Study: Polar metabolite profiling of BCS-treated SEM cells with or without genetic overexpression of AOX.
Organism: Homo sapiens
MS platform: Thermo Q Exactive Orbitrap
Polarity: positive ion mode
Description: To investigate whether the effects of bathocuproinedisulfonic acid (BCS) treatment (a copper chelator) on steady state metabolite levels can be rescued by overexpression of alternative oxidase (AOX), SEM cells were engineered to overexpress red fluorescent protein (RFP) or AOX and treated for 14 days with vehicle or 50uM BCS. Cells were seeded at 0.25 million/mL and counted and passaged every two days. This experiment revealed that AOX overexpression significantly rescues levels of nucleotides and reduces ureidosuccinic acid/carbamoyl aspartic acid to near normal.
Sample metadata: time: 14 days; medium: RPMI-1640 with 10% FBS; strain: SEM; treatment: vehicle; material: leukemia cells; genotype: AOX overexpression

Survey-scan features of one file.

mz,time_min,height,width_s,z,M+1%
250.111,8.87,7.9e4,15,-,-
176.080,8.87,7.1e4,7,-,-
138.091,8.87,6.3e4,30,-,-
152.128,8.87,6.3e4,29,-,-
157.133,8.87,6.1e4,29,-,-
110.289,8.87,5.8e4,6,-,-
70.065,8.87,5.6e4,26,-,-
294.108,8.90,3.8e5,10,-,-
135.095,8.90,2.3e5,12,-,-
98.984,8.90,2.1e5,12,-,-
132.072,8.90,1.7e5,22,-,-
688.105,8.90,1.4e5,4,-,-
95.101,8.90,1.2e5,13,-,-
184.180,8.90,9.2e4,12,-,-
304.247,8.90,6.3e4,29,-,-
169.122,8.90,5.8e4,35,-,-
104.103,8.90,5.7e4,7,-,-
441.129,8.92,2.6e5,10,-,-
134.081,8.92,2.0e5,13,-,-
86.096,8.92,1.9e5,9,-,-
297.091,8.92,1.8e5,7,-,-
157.073,8.92,1.3e5,12,-,-
544.173,8.92,1.1e5,10,-,-
155.106,8.92,9.8e4,198,-,-
87.104,8.92,7.8e4,24,-,-
229.118,8.92,6.1e4,27,-,-
110.071,8.95,5.6e5,24,-,-
184.073,8.95,5.3e5,12,-,-
231.097,8.95,5.2e5,13,-,-
214.032,8.95,4.2e5,7,-,-
164.091,8.95,4.1e5,12,-,-
259.107,8.95,4.1e5,12,-,-
416.058,8.95,2.9e5,6,-,-
430.106,8.95,2.2e5,12,-,-
417.043,8.95,1.8e5,6,-,-
233.026,8.95,1.8e5,7,-,-
415.062,8.95,1.6e5,6,-,-
71.073,8.95,1.2e5,9,-,-
316.058,8.95,1.2e5,18,-,-
367.036,8.95,1.0e5,4,-,-
83.270,8.95,8.9e4,35,-,-
79.021,8.95,8.4e4,30,-,-
277.102,8.95,8.3e4,13,-,-
204.043,8.97,5.3e5,35,-,-
143.056,8.97,4.4e5,7,-,-
293.097,8.97,4.4e5,34,-,-
173.055,8.97,4.0e5,13,-,-
278.086,8.97,3.4e5,21,-,-
297.056,8.97,2.1e5,7,-,-
266.086,8.97,2.1e5,6,-,-
399.031,8.97,2.0e5,19,-,-
230.078,8.97,1.9e5,9,-,-
203.066,8.97,1.8e5,29,-,-
284.096,8.97,1.8e5,18,-,-
84.042,8.97,1.7e5,15,-,-
273.018,8.97,1.7e5,13,-,-
155.045,8.97,1.5e5,12,-,-
144.029,8.97,1.4e5,21,-,-
208.063,8.97,1.4e5,12,-,-
458.084,8.97,1.4e5,9,-,-
434.332,8.97,1.3e5,10,-,-
258.216,8.97,1.2e5,10,-,-
376.066,8.97,1.2e5,15,-,-
101.016,8.97,1.0e5,7,-,-
296.096,8.97,1.0e5,18,-,-
143.154,8.97,9.9e4,42,-,-
456.059,8.97,9.3e4,12,-,-
261.060,8.97,8.5e4,13,-,-
287.047,8.97,7.9e4,13,-,-
71.072,8.97,5.4e4,13,-,-
156.029,8.99,4.9e5,15,-,-
773.068,8.99,4.7e5,9,-,-
523.046,8.99,3.8e5,10,-,-
398.031,8.99,3.7e5,12,-,-
208.045,8.99,3.1e5,21,-,-
389.009,8.99,2.9e5,19,-,-
611.080,8.99,2.8e5,13,-,-
263.075,8.99,2.8e5,10,-,-
387.033,8.99,2.7e5,9,-,-
214.995,8.99,2.6e5,19,-,-
146.980,8.99,2.4e5,46,-,-
310.038,8.99,2.0e5,18,-,-
736.095,8.99,2.0e5,13,-,-
293.040,8.99,1.9e5,12,-,-
322.075,8.99,1.8e5,32,-,-
245.065,8.99,1.6e5,13,-,-
215.066,8.99,1.5e5,16,-,-
861.105,8.99,1.4e5,9,-,-
449.036,8.99,1.4e5,10,-,-
143.048,8.99,1.4e5,12,-,-
182.027,8.99,1.1e5,21,-,-
307.064,8.99,1.1e5,7,-,-
303.081,8.99,9.8e4,13,-,-
123.013,8.99,7.0e4,9,-,-
501.065,9.02,5.1e5,9,-,-
333.568,9.02,5.0e5,6,-,-
146.044,9.02,3.5e5,18,-,-
167.048,9.02,3.0e5,13,-,-
626.075,9.02,2.9e5,7,-,-
350.070,9.02,2.4e5,15,-,-
376.049,9.02,2.3e5,9,-,-
108.011,9.02,2.1e5,12,-,-
405.207,9.02,2.1e5,10,-,-
393.080,9.02,2.1e5,27,-,-
253.032,9.02,2.0e5,9,-,-
72.080,9.02,2.0e5,10,-,-
275.087,9.02,1.7e5,24,-,-
195.052,9.02,1.7e5,9,-,-
128.034,9.02,1.7e5,21,-,-
568.052,9.02,1.6e5,31,-,-
366.064,9.02,1.2e5,9,-,-
274.103,9.02,1.2e5,21,-,-
488.233,9.02,1.2e5,7,-,-
164.055,9.02,9.9e4,12,-,-
138.055,9.02,9.1e4,9,-,-
465.013,9.02,8.8e4,10,-,-
155.014,9.02,8.4e4,12,-,-
450.034,9.02,8.2e4,10,-,-
414.058,9.02,8.1e4,10,-,-
233.174,9.02,7.4e4,39,-,-
73.065,9.02,5.9e4,45,-,-
162.039,9.02,5.8e4,9,-,-
179.043,9.04,4.5e5,19,-,-
375.051,9.04,2.7e5,31,-,-
97.028,9.04,2.6e5,9,-,-
168.011,9.04,2.5e5,19,-,-
218.065,9.04,2.4e5,16,-,-
127.021,9.04,1.7e5,10,-,-
115.039,9.04,1.7e5,21,-,-
240.047,9.04,1.7e5,31,-,-
476.068,9.04,1.5e5,13,-,-
127.019,9.04,1.2e5,12,-,-
118.050,9.04,7.7e4,10,-,-
144.982,9.07,5.7e5,73,-,-
206.065,9.07,4.0e5,32,-,-
351.054,9.07,3.8e5,16,-,-
126.017,9.07,1.4e5,12,-,-
516.031,9.07,9.4e4,15,-,-
439.032,9.07,8.5e4,7,-,-
459.069,9.07,8.0e4,10,-,-
258.519,9.09,2.3e5,15,-,-
485.073,9.09,1.8e5,18,-,-
218.995,9.09,1.4e5,22,-,-
171.054,9.09,1.2e5,10,-,-
502.066,9.09,1.1e5,13,-,-
450.992,9.09,8.0e4,12,-,-
612.083,9.09,6.6e4,7,-,-
395.024,9.12,3.5e5,22,-,-
177.033,9.12,2.4e5,9,-,-
92.016,9.12,2.0e5,12,-,-
500.054,9.12,1.8e5,15,-,-
176.055,9.12,1.8e5,15,-,-
570.072,9.12,1.7e5,18,-,-
502.030,9.12,1.5e5,13,-,-
250.999,9.12,1.3e5,204,-,-
111.055,9.12,1.1e5,313,-,-
324.022,9.12,8.9e4,12,-,-
339.998,9.12,8.8e4,9,-,-
189.050,9.12,7.7e4,15,-,-
179.063,9.12,6.1e4,9,-,-
435.017,9.14,4.9e5,34,-,-
200.024,9.14,4.1e5,31,-,-
248.034,9.14,2.6e5,9,-,-
177.031,9.14,2.6e5,10,-,-
362.019,9.14,1.6e5,18,-,-
112.023,9.14,1.3e5,10,-,-
233.112,9.14,1.2e5,16,-,-
367.147,9.14,1.1e5,12,-,-
346.534,9.14,9.5e4,12,-,-
280.162,9.14,6.9e4,10,-,-
146.092,9.17,5.1e5,13,-,-
413.036,9.17,3.5e5,19,-,-
270.053,9.17,2.2e5,24,-,-
85.051,9.17,2.1e5,7,-,-
374.128,9.17,1.7e5,12,-,-
258.053,9.17,1.5e5,21,-,-
292.971,9.17,1.2e5,18,-,-
350.527,9.17,1.2e5,7,-,-
130.089,9.19,5.0e5,12,-,-
430.062,9.19,4.5e5,24,-,-
147.124,9.19,3.8e5,16,-,-
130.041,9.19,3.1e5,13,-,-
391.046,9.19,2.3e5,27,-,-
96.016,9.19,1.9e5,21,-,-
588.083,9.19,1.8e5,24,-,-
182.057,9.19,1.5e5,7,-,-
384.075,9.19,1.4e5,16,-,-
258.071,9.19,1.1e5,13,-,-
96.044,9.19,8.4e4,7,-,-
209.076,9.22,5.0e5,25,-,-
367.003,9.22,4.9e5,19,-,-
97.028,9.22,3.1e5,10,-,-
220.081,9.22,2.4e5,13,-,-
414.003,9.22,2.3e5,21,-,-
85.052,9.24,2.9e5,7,-,-
338.084,9.24,2.6e5,35,-,-
272.042,9.24,2.4e5,25,-,-
377.026,9.24,2.0e5,18,-,-
112.039,9.24,1.8e5,22,-,-
412.087,9.24,1.6e5,26,-,-
